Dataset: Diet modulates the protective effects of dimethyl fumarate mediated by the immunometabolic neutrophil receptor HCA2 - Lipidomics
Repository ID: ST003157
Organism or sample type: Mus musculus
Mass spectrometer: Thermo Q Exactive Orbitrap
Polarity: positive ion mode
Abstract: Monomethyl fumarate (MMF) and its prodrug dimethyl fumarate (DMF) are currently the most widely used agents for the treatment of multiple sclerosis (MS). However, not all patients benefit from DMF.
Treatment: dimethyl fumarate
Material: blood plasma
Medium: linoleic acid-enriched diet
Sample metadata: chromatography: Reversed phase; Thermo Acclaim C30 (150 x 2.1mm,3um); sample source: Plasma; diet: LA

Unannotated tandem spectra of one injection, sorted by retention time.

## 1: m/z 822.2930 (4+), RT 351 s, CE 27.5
| m/z (Th) | I |
| --- | --- |
| 249.6781 | 41 |
| 309.2798 | 999 |
| 310.2830 | 185 |
| 371.2600 | 78 |
| 371.7696 | 44 |
| 639.4968 | 78 |
| 875.3826 | 57 |
| 929.8624 | 60 |
| 1078.9934 | 61 |
| 2223.8569 | 71 |

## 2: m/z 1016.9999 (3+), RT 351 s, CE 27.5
| m/z (Th) | I |
| --- | --- |
| 261.8818 | 95 |
| 309.2799 | 999 |
| 310.2845 | 166 |
| 359.1266 | 108 |
| 440.4142 | 99 |
| 508.3524 | 112 |
| 603.7542 | 125 |
| 1471.6443 | 127 |
| 2174.2310 | 143 |

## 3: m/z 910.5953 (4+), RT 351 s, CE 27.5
| m/z (Th) | I |
| --- | --- |
| 303.4090 | 111 |
| 309.2794 | 999 |
| 310.2843 | 111 |
| 386.1373 | 101 |
| 386.6221 | 122 |
| 782.4968 | 682 |
| 784.5101 | 325 |
| 1468.5880 | 122 |
| 3168.2068 | 210 |
| 3285.0994 | 158 |
| 3448.2493 | 175 |

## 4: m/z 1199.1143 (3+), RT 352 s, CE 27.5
| m/z (Th) | I |
| --- | --- |
| 309.2808 | 999 |
| 431.9145 | 334 |

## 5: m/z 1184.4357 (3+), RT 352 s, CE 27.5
| m/z (Th) | I |
| --- | --- |
| 309.2803 | 999 |
| 310.2821 | 279 |
| 390.9540 | 222 |
| 488.3752 | 268 |
| 1082.9789 | 274 |
| 1349.2063 | 330 |

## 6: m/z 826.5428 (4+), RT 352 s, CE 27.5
| m/z (Th) | I |
| --- | --- |
| 309.2804 | 999 |
| 519.9394 | 219 |
| 661.7111 | 243 |
| 826.5362 | 686 |
| 2208.9861 | 351 |

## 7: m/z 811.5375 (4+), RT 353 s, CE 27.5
| m/z (Th) | I |
| --- | --- |
| 256.1501 | 45 |
| 309.2795 | 999 |
| 310.2841 | 231 |
| 1061.2682 | 63 |
| 1797.3838 | 71 |
| 2041.3531 | 73 |

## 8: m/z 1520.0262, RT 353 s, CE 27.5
| m/z (Th) | I |
| --- | --- |
| 109.7572 | 307 |
| 135.3617 | 286 |
| 173.8682 | 267 |
| 239.1322 | 326 |
| 257.4200 | 289 |
| 782.4933 | 999 |
| 836.5872 | 362 |
| 1070.3132 | 333 |

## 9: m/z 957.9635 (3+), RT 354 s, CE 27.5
| m/z (Th) | I |
| --- | --- |
| 204.3872 | 53 |
| 309.2792 | 999 |
| 310.2828 | 137 |
| 345.5662 | 79 |
| 353.3103 | 58 |
| 414.7485 | 63 |
| 495.6216 | 83 |
| 617.8176 | 76 |
| 635.8805 | 79 |
| 687.1133 | 87 |
| 892.1737 | 89 |
| 1299.2979 | 84 |
| 1456.1351 | 88 |

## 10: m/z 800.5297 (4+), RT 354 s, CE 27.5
| m/z (Th) | I |
| --- | --- |
| 219.9267 | 43 |
| 255.1158 | 47 |
| 283.2644 | 50 |
| 291.2642 | 43 |
| 306.6669 | 57 |
| 307.2672 | 50 |
| 309.2797 | 999 |
| 310.2832 | 147 |
| 323.2603 | 47 |
| 324.1843 | 51 |
| 387.9474 | 49 |
| 546.9952 | 52 |
| 1278.8766 | 56 |
| 1455.1368 | 68 |
| 2453.3857 | 75 |

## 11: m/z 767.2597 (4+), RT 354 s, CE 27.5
| m/z (Th) | I |
| --- | --- |
| 221.4133 | 90 |
| 222.7474 | 71 |
| 283.2657 | 96 |
| 306.1024 | 103 |
| 309.2792 | 999 |
| 310.2832 | 122 |
| 344.7692 | 75 |
| 347.8633 | 75 |
| 370.4168 | 82 |
| 508.2337 | 140 |
| 555.7036 | 93 |
| 771.0401 | 91 |
| 1250.3768 | 112 |
| 1771.6436 | 119 |
| 2451.1077 | 122 |
| 2888.9688 | 127 |

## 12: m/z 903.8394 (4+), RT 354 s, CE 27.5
| m/z (Th) | I |
| --- | --- |
| 309.2791 | 999 |
| 310.2841 | 241 |
| 476.7919 | 119 |
| 508.2931 | 151 |
| 582.5486 | 107 |
| 620.8563 | 100 |
| 632.3586 | 114 |
| 663.4594 | 132 |
| 741.2678 | 100 |
| 783.5055 | 165 |
| 950.5706 | 117 |
| 1945.4436 | 130 |

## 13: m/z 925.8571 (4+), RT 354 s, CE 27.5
| m/z (Th) | I |
| --- | --- |
| 309.2804 | 999 |
| 310.2831 | 236 |
| 508.3430 | 119 |
| 782.5003 | 159 |
| 976.5760 | 140 |
| 2101.2571 | 151 |
| 2754.0159 | 170 |

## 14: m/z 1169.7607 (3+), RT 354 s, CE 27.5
| m/z (Th) | I |
| --- | --- |
| 266.8127 | 147 |
| 280.8677 | 158 |
| 309.2791 | 999 |
| 343.3303 | 190 |
| 508.3832 | 271 |

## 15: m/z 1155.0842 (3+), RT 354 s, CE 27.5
| m/z (Th) | I |
| --- | --- |
| 294.2334 | 177 |
| 309.2803 | 999 |
| 445.5432 | 190 |
| 474.4105 | 232 |
| 779.3197 | 248 |
| 1076.6093 | 229 |
| 1299.9030 | 231 |
| 1919.9633 | 271 |
| 2052.5781 | 270 |

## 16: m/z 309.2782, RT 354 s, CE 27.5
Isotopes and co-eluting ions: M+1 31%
| m/z (Th) | I |
| --- | --- |
| 91.9503 | 999 |
| 140.9564 | 246 |
| 183.0974 | 214 |
| 186.0686 | 248 |
| 309.2819 | 407 |

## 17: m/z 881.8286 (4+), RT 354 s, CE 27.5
| m/z (Th) | I |
| --- | --- |
| 309.2797 | 999 |
| 310.2835 | 218 |
| 315.0133 | 108 |
| 381.5763 | 116 |
| 798.0386 | 141 |
| 800.8431 | 140 |
| 1183.5690 | 134 |
| 1524.2267 | 174 |
| 2770.3762 | 181 |

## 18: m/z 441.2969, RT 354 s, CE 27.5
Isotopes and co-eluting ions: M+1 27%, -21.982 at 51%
| m/z (Th) | I |
| --- | --- |
| 50.4408 | 93 |
| 50.6308 | 90 |
| 57.5006 | 90 |
| 91.9528 | 208 |
| 441.2977 | 999 |

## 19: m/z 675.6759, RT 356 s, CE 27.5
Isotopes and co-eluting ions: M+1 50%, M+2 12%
| m/z (Th) | I |
| --- | --- |
| 91.9492 | 105 |
| 91.9546 | 102 |
| 135.1170 | 51 |
| 150.9114 | 53 |
| 184.0738 | 999 |
| 185.0780 | 281 |
| 186.0784 | 93 |
| 261.9719 | 47 |
| 321.3166 | 58 |
| 338.3423 | 106 |
| 586.7859 | 47 |

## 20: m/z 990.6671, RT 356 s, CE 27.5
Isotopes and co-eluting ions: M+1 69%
| m/z (Th) | I |
| --- | --- |
| 79.1136 | 111 |
| 85.0343 | 103 |
| 89.0599 | 221 |
| 91.9486 | 224 |
| 91.9545 | 167 |
| 133.0864 | 179 |
| 163.1104 | 103 |
| 219.1752 | 317 |
| 309.2800 | 324 |
| 389.9872 | 113 |
| 436.9641 | 112 |
| 440.1021 | 138 |
| 471.2032 | 999 |
| 508.0464 | 114 |
| 527.2654 | 321 |
| 563.2254 | 175 |
| 583.3269 | 405 |

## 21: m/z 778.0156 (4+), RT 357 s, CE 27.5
| m/z (Th) | I |
| --- | --- |
| 221.8771 | 68 |
| 309.2793 | 999 |
| 310.2839 | 174 |
| 330.9529 | 68 |
| 378.8796 | 71 |
| 394.0509 | 83 |
| 684.6559 | 86 |
| 763.5566 | 97 |
| 1356.6586 | 92 |

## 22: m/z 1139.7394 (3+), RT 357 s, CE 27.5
| m/z (Th) | I |
| --- | --- |
| 242.9583 | 252 |
| 272.3458 | 176 |
| 309.2800 | 999 |
| 416.8783 | 227 |
| 586.6401 | 309 |
| 692.0045 | 291 |
| 698.0364 | 306 |
| 1989.4777 | 366 |

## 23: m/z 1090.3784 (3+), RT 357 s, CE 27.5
| m/z (Th) | I |
| --- | --- |
| 257.7620 | 209 |
| 309.2804 | 999 |
| 487.1098 | 217 |
| 508.2820 | 271 |
| 573.8692 | 219 |
| 1598.9725 | 271 |
| 1944.7140 | 243 |
| 2648.8857 | 266 |
| 2832.7903 | 296 |

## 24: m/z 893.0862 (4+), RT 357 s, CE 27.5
| m/z (Th) | I |
| --- | --- |
| 309.2798 | 999 |
| 310.2824 | 186 |
| 339.9526 | 105 |
| 354.6034 | 108 |
| 397.4123 | 81 |
| 443.6430 | 98 |
| 667.6967 | 92 |
| 763.2861 | 111 |
| 1130.5662 | 111 |
| 1617.5402 | 130 |
| 2882.0571 | 158 |
| 3277.6511 | 184 |

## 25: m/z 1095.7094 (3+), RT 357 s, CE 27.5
| m/z (Th) | I |
| --- | --- |
| 309.2792 | 999 |
| 332.1728 | 222 |
| 577.7913 | 293 |
| 1106.1334 | 382 |
| 1620.6805 | 334 |
| 2561.7314 | 360 |

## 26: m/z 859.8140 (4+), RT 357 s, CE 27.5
| m/z (Th) | I |
| --- | --- |
| 246.4413 | 99 |
| 309.2794 | 999 |
| 310.2814 | 233 |
| 400.8157 | 122 |
| 481.3010 | 124 |
| 533.7977 | 128 |
| 875.6538 | 148 |
| 1149.9673 | 159 |
| 1488.6812 | 175 |
| 1896.0848 | 186 |
| 2593.6626 | 190 |

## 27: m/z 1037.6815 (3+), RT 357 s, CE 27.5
| m/z (Th) | I |
| --- | --- |
| 228.7144 | 211 |
| 246.6427 | 198 |
| 283.2631 | 381 |
| 309.2800 | 999 |
| 506.3444 | 236 |
| 508.0596 | 277 |
| 656.1765 | 259 |
| 1471.7140 | 281 |
| 1542.6769 | 416 |
| 2047.4648 | 331 |
| 2150.7217 | 318 |
| 2429.5015 | 303 |

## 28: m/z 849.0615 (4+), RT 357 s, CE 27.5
| m/z (Th) | I |
| --- | --- |
| 283.2635 | 170 |
| 284.3784 | 126 |
| 303.9176 | 124 |
| 309.2789 | 999 |
| 310.2843 | 223 |
| 316.9030 | 156 |
| 345.8349 | 120 |
| 368.7050 | 124 |
| 555.7630 | 152 |
| 1523.4708 | 173 |
| 2886.3037 | 192 |

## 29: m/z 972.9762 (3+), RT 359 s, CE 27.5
| m/z (Th) | I |
| --- | --- |
| 276.0854 | 52 |
| 289.6726 | 45 |
| 309.2794 | 999 |
| 310.2827 | 131 |
| 372.4466 | 53 |
| 389.2184 | 51 |
| 508.0501 | 81 |
| 508.1108 | 62 |
| 591.1207 | 54 |
| 1453.1998 | 65 |
| 2726.5801 | 78 |

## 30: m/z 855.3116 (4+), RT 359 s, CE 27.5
| m/z (Th) | I |
| --- | --- |
| 242.7485 | 54 |
| 256.4146 | 51 |
| 296.1820 | 58 |
| 309.2797 | 999 |
| 310.2874 | 135 |
| 324.9303 | 62 |
| 383.2682 | 67 |
| 761.7669 | 73 |
| 3205.9844 | 92 |

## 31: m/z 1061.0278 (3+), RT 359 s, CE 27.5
| m/z (Th) | I |
| --- | --- |
| 307.2143 | 72 |
| 309.2798 | 999 |
| 391.9125 | 98 |
| 402.7589 | 89 |
| 445.9554 | 72 |
| 664.6605 | 85 |
| 793.5517 | 92 |
| 1110.5061 | 88 |
| 1784.9452 | 95 |
| 2060.2983 | 120 |
| 2175.3147 | 111 |

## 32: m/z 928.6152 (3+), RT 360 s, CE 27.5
| m/z (Th) | I |
| --- | --- |
| 197.4570 | 69 |
| 271.5935 | 67 |
| 307.2621 | 124 |
| 309.2799 | 999 |
| 310.2840 | 104 |
| 327.2041 | 75 |
| 454.0473 | 96 |

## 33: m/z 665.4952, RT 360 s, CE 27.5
| m/z (Th) | I |
| --- | --- |
| 91.9499 | 340 |
| 94.0143 | 81 |
| 236.1635 | 93 |
| 280.2034 | 80 |
| 490.0280 | 104 |
| 508.0705 | 140 |
| 665.4966 | 999 |

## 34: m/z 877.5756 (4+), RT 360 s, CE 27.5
| m/z (Th) | I |
| --- | --- |
| 309.2790 | 999 |
| 310.2822 | 257 |
| 350.7646 | 92 |
| 439.9600 | 111 |
| 725.6626 | 124 |
| 948.6694 | 125 |
| 1312.6782 | 125 |
| 2047.8799 | 174 |

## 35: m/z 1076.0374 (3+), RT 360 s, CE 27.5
| m/z (Th) | I |
| --- | --- |
| 230.2906 | 87 |
| 284.9738 | 111 |
| 309.2788 | 999 |
| 310.2829 | 113 |
| 329.1442 | 125 |
| 330.4214 | 105 |
| 604.5676 | 138 |
| 622.6559 | 163 |
| 716.5958 | 130 |
| 1502.1925 | 174 |
| 1571.6169 | 183 |
| 2675.2241 | 187 |

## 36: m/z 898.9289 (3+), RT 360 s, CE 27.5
| m/z (Th) | I |
| --- | --- |
| 217.5960 | 80 |
| 307.2645 | 116 |
| 309.2794 | 999 |
| 310.2853 | 136 |
| 358.5025 | 102 |
| 520.7650 | 110 |
| 635.0354 | 109 |
| 1144.3523 | 125 |

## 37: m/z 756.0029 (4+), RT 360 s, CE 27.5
| m/z (Th) | I |
| --- | --- |
| 219.4292 | 116 |
| 219.9365 | 99 |
| 309.2804 | 999 |
| 310.2815 | 199 |
| 337.0510 | 135 |
| 397.3897 | 120 |
| 445.5885 | 118 |
| 508.2446 | 208 |
| 671.6010 | 179 |
| 723.5936 | 148 |
| 902.8691 | 150 |

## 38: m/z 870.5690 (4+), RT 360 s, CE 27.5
| m/z (Th) | I |
| --- | --- |
| 283.1757 | 129 |
| 309.2799 | 999 |
| 310.2840 | 225 |
| 445.9464 | 116 |
| 496.4226 | 117 |
| 583.2632 | 152 |
| 596.8782 | 119 |
| 932.0302 | 154 |

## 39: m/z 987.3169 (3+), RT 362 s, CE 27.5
| m/z (Th) | I |
| --- | --- |
| 232.8750 | 41 |
| 309.2798 | 999 |
| 310.2836 | 180 |
| 320.2745 | 43 |
| 356.5914 | 50 |
| 775.5873 | 45 |

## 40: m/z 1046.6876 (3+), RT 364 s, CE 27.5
| m/z (Th) | I |
| --- | --- |
| 309.2796 | 999 |
| 310.2824 | 215 |
| 1079.3303 | 57 |
| 1847.7667 | 76 |

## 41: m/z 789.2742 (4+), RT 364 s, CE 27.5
| m/z (Th) | I |
| --- | --- |
| 220.1461 | 50 |
| 247.3919 | 55 |
| 254.0515 | 54 |
| 285.1630 | 54 |
| 309.2796 | 999 |
| 310.2820 | 110 |
| 317.4457 | 51 |
| 339.9677 | 52 |
| 363.2667 | 65 |
| 492.2208 | 61 |
| 735.7529 | 68 |
| 748.0285 | 61 |
| 1607.8163 | 71 |
| 2263.1423 | 85 |

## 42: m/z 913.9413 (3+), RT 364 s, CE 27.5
| m/z (Th) | I |
| --- | --- |
| 256.1939 | 57 |
| 261.6063 | 56 |
| 307.3533 | 71 |
| 309.2438 | 138 |
| 309.2789 | 999 |
| 327.2030 | 80 |
| 340.5445 | 73 |
| 407.5761 | 77 |
| 447.7824 | 63 |
| 480.4196 | 63 |
| 504.3551 | 70 |
| 550.1649 | 70 |
| 795.9197 | 83 |

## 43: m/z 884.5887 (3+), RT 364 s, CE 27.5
| m/z (Th) | I |
| --- | --- |
| 187.7903 | 92 |
| 217.6451 | 98 |
| 309.2795 | 999 |
| 310.2830 | 118 |
| 421.2843 | 129 |
| 520.7133 | 147 |
| 687.5179 | 163 |
| 783.7433 | 176 |
| 1853.3423 | 201 |
| 2463.3247 | 175 |

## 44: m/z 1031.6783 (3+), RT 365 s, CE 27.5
| m/z (Th) | I |
| --- | --- |
| 233.6180 | 40 |
| 309.2795 | 999 |
| 310.2844 | 185 |
| 825.4846 | 62 |
| 944.4528 | 55 |
| 969.1226 | 57 |
| 1831.3003 | 66 |
| 2636.6262 | 70 |
| 2685.4868 | 62 |

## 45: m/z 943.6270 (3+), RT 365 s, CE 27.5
| m/z (Th) | I |
| --- | --- |
| 309.2793 | 999 |
| 309.3149 | 62 |
| 310.2825 | 103 |
| 327.2047 | 42 |
| 348.2238 | 43 |
| 1946.0768 | 69 |

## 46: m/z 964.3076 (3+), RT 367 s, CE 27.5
| m/z (Th) | I |
| --- | --- |
| 208.5139 | 113 |
| 211.9521 | 119 |
| 245.7023 | 141 |
| 283.2632 | 344 |
| 309.2795 | 999 |
| 310.2860 | 167 |
| 375.3591 | 179 |
| 529.0093 | 183 |
| 1663.2952 | 220 |

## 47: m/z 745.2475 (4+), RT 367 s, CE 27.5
| m/z (Th) | I |
| --- | --- |
| 209.4568 | 203 |
| 213.1897 | 192 |
| 309.2805 | 999 |
| 404.6959 | 242 |
| 426.7903 | 227 |
| 1899.1506 | 385 |
| 2079.4561 | 395 |
| 2210.9558 | 354 |

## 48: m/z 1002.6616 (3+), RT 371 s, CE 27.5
| m/z (Th) | I |
| --- | --- |
| 283.1765 | 44 |
| 309.2793 | 999 |
| 310.2835 | 179 |
| 909.7978 | 43 |
| 1064.3319 | 42 |
| 1726.1794 | 50 |
| 3001.1208 | 48 |

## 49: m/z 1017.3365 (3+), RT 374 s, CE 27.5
| m/z (Th) | I |
| --- | --- |
| 309.2797 | 999 |
| 310.2819 | 220 |
| 341.1731 | 48 |
| 427.8801 | 44 |
| 459.6715 | 44 |

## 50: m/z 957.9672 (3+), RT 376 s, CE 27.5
| m/z (Th) | I |
| --- | --- |
| 309.2795 | 999 |
| 310.2824 | 131 |
| 1156.7588 | 41 |
| 1333.8553 | 41 |
| 2225.4319 | 40 |

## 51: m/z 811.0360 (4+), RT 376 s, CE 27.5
| m/z (Th) | I |
| --- | --- |
| 239.9350 | 87 |
| 281.3608 | 108 |
| 309.2798 | 999 |
| 310.2834 | 184 |
| 311.2931 | 96 |
| 408.3423 | 87 |
| 506.0526 | 110 |
| 650.2993 | 104 |
| 952.9875 | 96 |
| 1296.4016 | 121 |
| 1726.3912 | 157 |
| 1927.9204 | 139 |

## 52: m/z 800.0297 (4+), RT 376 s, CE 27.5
| m/z (Th) | I |
| --- | --- |
| 242.3784 | 69 |
| 288.4839 | 98 |
| 309.2791 | 999 |
| 310.2830 | 275 |
| 370.9257 | 85 |
| 501.4369 | 113 |
| 650.4402 | 181 |
| 699.3346 | 111 |
| 782.5676 | 375 |
| 1128.5438 | 118 |
| 2098.1104 | 126 |

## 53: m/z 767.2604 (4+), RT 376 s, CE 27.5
| m/z (Th) | I |
| --- | --- |
| 308.7646 | 106 |
| 309.2795 | 999 |
| 468.8560 | 142 |
| 548.1498 | 128 |
| 600.8929 | 122 |
| 630.4286 | 143 |
| 1990.0951 | 170 |
| 2298.1685 | 166 |
| 2439.7031 | 185 |

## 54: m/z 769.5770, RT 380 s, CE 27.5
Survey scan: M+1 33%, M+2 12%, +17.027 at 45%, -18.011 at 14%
| m/z (Th) | I |
| --- | --- |
| 54.0094 | 282 |
| 89.0599 | 510 |
| 91.9541 | 999 |
| 99.9205 | 340 |
| 216.0830 | 351 |
| 469.2718 | 353 |
| 476.3102 | 389 |
| 573.0729 | 420 |
| 703.9033 | 458 |

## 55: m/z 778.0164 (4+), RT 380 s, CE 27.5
| m/z (Th) | I |
| --- | --- |
| 309.2801 | 999 |
| 310.2834 | 177 |
| 502.0829 | 117 |
| 522.9665 | 106 |
| 529.3282 | 114 |
| 541.3329 | 130 |
| 794.3149 | 134 |
| 1769.7343 | 143 |

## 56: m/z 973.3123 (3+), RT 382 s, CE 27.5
| m/z (Th) | I |
| --- | --- |
| 309.2793 | 999 |
| 310.2834 | 213 |
| 783.9422 | 44 |
| 899.4789 | 46 |
| 1644.5829 | 43 |
| 2084.4172 | 41 |
| 2411.6582 | 49 |

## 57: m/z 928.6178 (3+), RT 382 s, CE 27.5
| m/z (Th) | I |
| --- | --- |
| 309.2794 | 999 |
| 310.2831 | 144 |
| 1859.8303 | 46 |

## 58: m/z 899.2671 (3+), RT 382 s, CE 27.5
| m/z (Th) | I |
| --- | --- |
| 309.2794 | 999 |
| 310.2843 | 210 |
| 328.5654 | 55 |
| 334.3902 | 72 |
| 339.7350 | 60 |
| 380.4420 | 69 |
| 779.3078 | 84 |
| 878.9304 | 79 |

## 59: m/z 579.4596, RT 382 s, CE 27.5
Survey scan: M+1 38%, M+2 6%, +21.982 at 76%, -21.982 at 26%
| m/z (Th) | I |
| --- | --- |
| 50.9997 | 57 |
| 56.9776 | 52 |
| 79.8940 | 54 |
| 91.9499 | 147 |
| 100.8982 | 55 |
| 164.2103 | 74 |
| 317.2048 | 70 |
| 341.7186 | 75 |
| 579.4637 | 999 |

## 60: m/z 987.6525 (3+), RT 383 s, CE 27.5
| m/z (Th) | I |
| --- | --- |
| 258.2179 | 41 |
| 309.2795 | 999 |
| 310.2837 | 172 |
| 344.4868 | 43 |
| 385.1229 | 43 |
| 1721.7111 | 58 |
| 2178.8784 | 53 |
| 2490.1025 | 61 |

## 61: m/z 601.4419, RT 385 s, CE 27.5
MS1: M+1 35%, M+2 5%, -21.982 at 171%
| m/z (Th) | I |
| --- | --- |
| 51.0536 | 40 |
| 91.9483 | 85 |
| 91.9544 | 102 |
| 163.0741 | 51 |
| 236.1991 | 54 |
| 300.9829 | 59 |
| 463.0454 | 53 |
| 527.4071 | 94 |
| 601.4440 | 999 |

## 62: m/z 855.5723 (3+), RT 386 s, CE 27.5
| m/z (Th) | I |
| --- | --- |
| 179.2307 | 126 |
| 184.0738 | 225 |
| 204.9826 | 108 |
| 251.7198 | 143 |
| 257.1402 | 129 |
| 269.2890 | 103 |
| 271.3514 | 120 |
| 309.2794 | 999 |
| 432.8238 | 139 |
| 507.2040 | 154 |
| 841.1667 | 163 |
| 1978.0942 | 176 |

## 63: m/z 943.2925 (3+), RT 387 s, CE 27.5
| m/z (Th) | I |
| --- | --- |
| 309.2795 | 999 |
| 310.2825 | 153 |
| 875.4732 | 126 |
| 2207.6594 | 46 |

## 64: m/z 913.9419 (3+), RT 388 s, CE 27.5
| m/z (Th) | I |
| --- | --- |
| 309.2796 | 999 |
| 310.2837 | 145 |
| 509.5984 | 45 |
| 728.3281 | 41 |
| 1010.9261 | 42 |
| 1746.2017 | 50 |
| 1954.5403 | 50 |
| 2524.6130 | 49 |
| 2529.5930 | 52 |

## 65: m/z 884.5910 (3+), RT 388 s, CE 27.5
| m/z (Th) | I |
| --- | --- |
| 228.1671 | 56 |
| 240.1738 | 69 |
| 247.0334 | 57 |
| 309.2796 | 999 |
| 310.2823 | 150 |
| 343.7552 | 73 |
| 517.5194 | 74 |
| 884.5856 | 124 |
| 1022.7636 | 98 |
| 1413.9120 | 96 |
| 1454.6063 | 87 |
| 2041.2010 | 113 |
| 2394.2209 | 93 |

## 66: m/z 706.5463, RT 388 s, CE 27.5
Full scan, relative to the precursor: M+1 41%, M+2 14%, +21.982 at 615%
| m/z (Th) | I |
| --- | --- |
| 69.9049 | 100 |
| 91.9506 | 543 |
| 91.9559 | 154 |
| 184.0739 | 999 |
| 196.0701 | 128 |
| 204.0965 | 124 |
| 250.9199 | 123 |
| 299.3275 | 143 |
| 396.2454 | 157 |
| 455.7126 | 150 |

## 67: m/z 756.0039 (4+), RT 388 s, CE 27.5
| m/z (Th) | I |
| --- | --- |
| 309.2809 | 142 |
| 620.4307 | 999 |
| 1494.3550 | 44 |

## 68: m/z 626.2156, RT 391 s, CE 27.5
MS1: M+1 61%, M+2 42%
| m/z (Th) | I |
| --- | --- |
| 91.9496 | 999 |
| 148.8239 | 303 |
| 192.8441 | 272 |
| 211.0560 | 251 |
| 307.2924 | 270 |
| 451.2420 | 352 |
| 509.5708 | 275 |

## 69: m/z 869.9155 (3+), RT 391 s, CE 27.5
| m/z (Th) | I |
| --- | --- |
| 214.9962 | 57 |
| 224.8114 | 62 |
| 309.2791 | 999 |
| 310.2830 | 185 |
| 440.2659 | 78 |
| 686.6096 | 213 |
| 2099.3789 | 125 |

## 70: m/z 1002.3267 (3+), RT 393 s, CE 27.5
| m/z (Th) | I |
| --- | --- |
| 268.2925 | 121 |
| 309.2800 | 999 |
| 310.2862 | 209 |
| 361.9735 | 133 |
| 386.2107 | 116 |
| 457.4528 | 133 |
| 481.0003 | 133 |
| 549.0796 | 125 |
| 1200.3405 | 168 |
| 2148.1333 | 180 |

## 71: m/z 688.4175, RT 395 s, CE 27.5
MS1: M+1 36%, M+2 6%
| m/z (Th) | I |
| --- | --- |
| 68.9362 | 66 |
| 91.9478 | 100 |
| 91.9539 | 165 |
| 184.0741 | 546 |
| 185.0775 | 79 |
| 235.0293 | 62 |
| 316.3721 | 64 |
| 333.9097 | 67 |
| 351.8152 | 58 |
| 547.1542 | 64 |
| 610.8639 | 66 |
| 620.4311 | 999 |

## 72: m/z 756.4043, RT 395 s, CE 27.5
| m/z (Th) | I |
| --- | --- |
| 56.8929 | 64 |
| 85.9570 | 70 |
| 89.0600 | 160 |
| 91.9507 | 332 |
| 184.0741 | 247 |
| 269.0504 | 79 |
| 389.0697 | 82 |
| 418.7352 | 80 |
| 489.5280 | 79 |
| 620.4318 | 999 |
| 688.8019 | 101 |

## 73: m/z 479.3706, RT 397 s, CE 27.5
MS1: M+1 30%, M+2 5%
| m/z (Th) | I |
| --- | --- |
| 91.9498 | 19 |
| 109.0817 | 6 |
| 114.0360 | 5 |
| 119.8407 | 5 |
| 168.1482 | 5 |
| 183.1752 | 8 |
| 201.1869 | 6 |
| 223.1672 | 5 |
| 257.2116 | 64 |
| 279.1940 | 20 |
| 309.9904 | 7 |
| 311.7285 | 5 |
| 351.9981 | 5 |
| 469.3215 | 6 |
| 479.3723 | 999 |

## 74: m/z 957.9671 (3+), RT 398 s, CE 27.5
| m/z (Th) | I |
| --- | --- |
| 207.2279 | 49 |
| 309.2793 | 999 |
| 310.2830 | 121 |
| 327.2026 | 57 |
| 389.8932 | 58 |
| 400.7112 | 62 |
| 424.3755 | 55 |
| 1034.4148 | 72 |
| 1240.6560 | 81 |
| 1273.3345 | 77 |
